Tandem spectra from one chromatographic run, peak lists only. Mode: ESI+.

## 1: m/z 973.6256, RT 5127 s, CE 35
913.513/100,640.792/85,937.987/80,496.464/40

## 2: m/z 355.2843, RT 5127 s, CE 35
263.285/100,337.371/93,245.299/61,281.134/20,265.172/18,175.027/5,247.173/5,149.153/5,298.991/5,123.082/4,179.080/4

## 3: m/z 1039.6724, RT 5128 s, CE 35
520.319/100,521.313/42,502.400/40,503.404/11,703.431/10,534.350/8,704.371/5

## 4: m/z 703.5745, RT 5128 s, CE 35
685.476/100,686.544/23,626.458/8,520.432/5

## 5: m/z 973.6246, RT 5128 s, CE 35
520.599/100,539.383/83

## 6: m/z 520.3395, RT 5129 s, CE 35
504.365/100,184.030/50,185.053/21,186.058/13

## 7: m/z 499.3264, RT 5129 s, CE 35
337.287/100,481.300/57,463.321/46,445.366/43,371.314/28,353.289/20,245.169/16,263.233/16,389.337/11,407.280/9,335.229/9,305.272/8,427.463/8,379.363/7,269.257/7,433.315/6,343.305/6,391.431/6,261.222/5,287.097/5,421.422/5,307.352/5,321.353/5,319.339/5,317.191/4

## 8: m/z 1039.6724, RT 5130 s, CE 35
520.284/100,521.382/33,502.417/27,703.322/14,503.503/13,534.296/8

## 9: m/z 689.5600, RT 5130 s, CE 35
671.463/100,612.541/8,540.616/5,539.889/4

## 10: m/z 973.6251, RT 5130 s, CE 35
308.901/100,913.647/73,442.059/41,758.915/37,831.116/29,938.654/24,454.367/24

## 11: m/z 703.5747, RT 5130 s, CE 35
685.453/100,686.534/35,626.497/5

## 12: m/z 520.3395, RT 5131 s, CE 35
504.351/100,183.997/48,185.003/23,186.061/13

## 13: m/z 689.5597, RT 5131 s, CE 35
671.479/100

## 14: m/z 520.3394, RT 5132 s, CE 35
504.512/100,184.044/64,503.563/46,185.001/26,186.076/19,502.443/5

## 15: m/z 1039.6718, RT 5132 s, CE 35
520.331/100,521.280/76,522.451/38,503.406/32,502.421/29,704.435/22,504.508/14,535.274/7,705.437/6,536.408/5,982.488/5,703.391/5,534.242/4

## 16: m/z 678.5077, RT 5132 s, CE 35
496.337/100,660.598/70,659.790/50,658.840/42,396.217/38,422.267/27,255.133/20,478.307/13

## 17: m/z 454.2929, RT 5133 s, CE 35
436.196/100,313.290/41,393.197/4

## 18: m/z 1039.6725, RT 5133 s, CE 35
521.254/100,520.275/68,522.304/34,502.477/23,704.337/11,534.565/11

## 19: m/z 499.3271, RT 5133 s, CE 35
337.371/100,481.347/63,445.412/44,463.446/39,263.186/19,245.144/15,407.421/11,371.431/10,353.315/10,389.302/9,427.269/9,335.361/8,305.321/8,365.248/7,417.351/6,210.995/5,187.097/5,329.365/5,261.295/4,177.035/4,347.155/4,391.388/4

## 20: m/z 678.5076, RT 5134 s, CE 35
660.237/100,554.757/33,450.415/31,629.505/28,596.353/22,590.669/16,468.439/11,502.615/11,537.347/9

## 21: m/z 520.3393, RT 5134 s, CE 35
502.431/100,183.996/93

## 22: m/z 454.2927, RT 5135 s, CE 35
436.160/100,313.390/43,393.282/5

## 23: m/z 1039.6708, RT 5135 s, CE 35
521.268/100,520.345/92,522.309/36,502.414/33,503.523/20,704.384/13,705.271/10,703.286/9,504.522/9,534.283/7,535.403/6,536.224/5

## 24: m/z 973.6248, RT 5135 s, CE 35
502.387/100,631.559/86,816.897/77,493.755/70,939.568/51,956.990/38

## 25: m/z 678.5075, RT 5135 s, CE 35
623.083/100,660.099/86,551.241/61,468.342/60,478.457/50,545.599/49,440.299/46,514.949/31,495.758/30,537.482/19,276.200/17,670.638/16

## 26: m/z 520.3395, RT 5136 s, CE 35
502.448/100,183.999/76

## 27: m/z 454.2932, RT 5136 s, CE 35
436.158/100,313.339/43,393.105/5

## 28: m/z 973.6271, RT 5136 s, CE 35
355.695/100,742.667/52,668.467/47,691.690/39

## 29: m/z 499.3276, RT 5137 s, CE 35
337.283/100,481.320/55,445.337/40,463.389/33,263.208/21,407.255/18,353.329/17,371.305/9,271.334/9,275.258/7,245.247/7,389.201/7,317.341/6,285.071/6,261.239/5,391.695/5,379.283/5,243.248/5

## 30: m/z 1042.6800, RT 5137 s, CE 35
521.300/100,522.283/68,520.308/60,503.447/27,504.519/21,523.432/20,502.311/17,704.372/13,705.125/8,703.453/7,534.369/6,982.365/5,535.310/5,536.498/5

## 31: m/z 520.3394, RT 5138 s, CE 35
502.427/100,183.983/88

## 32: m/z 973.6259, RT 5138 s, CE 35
720.654/100,891.898/92,784.988/74,708.554/69,520.408/32,525.711/31

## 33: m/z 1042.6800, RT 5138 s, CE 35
521.306/100,522.328/62,520.381/57,504.420/38,503.402/27,705.317/24,523.462/23,704.369/22,502.482/16,535.416/11,982.723/10,983.579/8,536.475/6,505.540/6,706.245/5,534.420/5,537.110/5

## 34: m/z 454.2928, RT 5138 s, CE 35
437.135/100,438.261/64,314.322/38,315.375/18,313.294/15,394.192/4

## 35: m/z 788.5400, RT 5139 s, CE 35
603.568/100

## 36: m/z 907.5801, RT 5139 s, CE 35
454.198/100,436.236/20,313.383/18

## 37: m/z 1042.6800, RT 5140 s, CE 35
521.373/100,522.319/77,520.284/61,503.490/56,504.479/28,705.337/19,502.433/18,523.378/15,704.535/13,536.444/10,535.402/9,706.541/8,982.423/6,703.726/5

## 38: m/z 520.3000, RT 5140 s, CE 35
502.378/100,184.079/92

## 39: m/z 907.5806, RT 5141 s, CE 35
454.167/100,436.211/21,313.385/13

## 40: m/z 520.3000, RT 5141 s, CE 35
502.417/100,184.003/81

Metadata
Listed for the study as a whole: food metagenome, blank sample
Acquired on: LTQ-FT (Thermo Fisher Scientific)
Sample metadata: organism: food metagenome; food: Bread
Study: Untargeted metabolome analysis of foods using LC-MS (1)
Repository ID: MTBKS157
